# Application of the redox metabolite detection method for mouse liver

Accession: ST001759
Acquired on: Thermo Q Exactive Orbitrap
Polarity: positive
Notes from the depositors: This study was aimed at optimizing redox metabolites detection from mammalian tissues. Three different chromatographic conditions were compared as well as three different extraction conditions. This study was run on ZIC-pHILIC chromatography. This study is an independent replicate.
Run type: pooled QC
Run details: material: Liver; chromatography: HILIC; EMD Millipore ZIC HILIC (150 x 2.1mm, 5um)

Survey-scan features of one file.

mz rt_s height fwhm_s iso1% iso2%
84.285 114 3.5e6 21 - -
84.283 114 2.9e6 19 - -
735.571 114 1.2e6 24 26 -
744.553 114 9.4e5 19 48 -
772.583 114 8.5e5 22 63 -
794.603 114 4.6e5 15 43 -
84.620 114 4.1e5 15 - -
768.588 114 3.2e5 13 57 -
393.285 115 3.4e6 10 23 3
730.537 115 1.4e6 19 - -
758.640 115 6.9e5 21 47 -
746.568 115 6.8e5 19 - -
782.643 115 3.9e5 9 - -
84.507 115 3.3e5 28 - -
774.596 115 2.8e5 21 51 -
449.348 117 2.6e6 12 28 -
376.259 117 1.3e6 10 23 -
421.317 117 1.3e6 12 24 -
87.399 117 5.2e5 18 - -
814.625 117 4.8e5 21 - -
304.175 117 3.3e5 12 - -
734.568 118 2.6e6 28 - -
703.574 118 2.5e6 25 44 12
361.273 118 4.9e5 13 - -
125.000 118 3.3e5 25 - -
526.293 120 7.1e5 13 - -
583.323 120 4.6e5 16 33 -
601.334 120 3.1e5 15 29 -
74.097 121 1.6e7 10 - -
621.302 121 3.1e5 15 31 -
568.339 123 2.5e6 13 35 -
478.292 123 3.1e5 15 - -
482.324 124 1.6e6 19 26 5
426.357 124 1.3e6 16 23 -
480.308 124 9.6e5 16 35 -
546.356 124 9.0e5 15 37 -
502.292 124 8.5e5 13 - -
454.388 124 7.6e5 12 - -
428.373 124 7.3e5 18 27 -
524.371 126 2.1e7 16 30 5
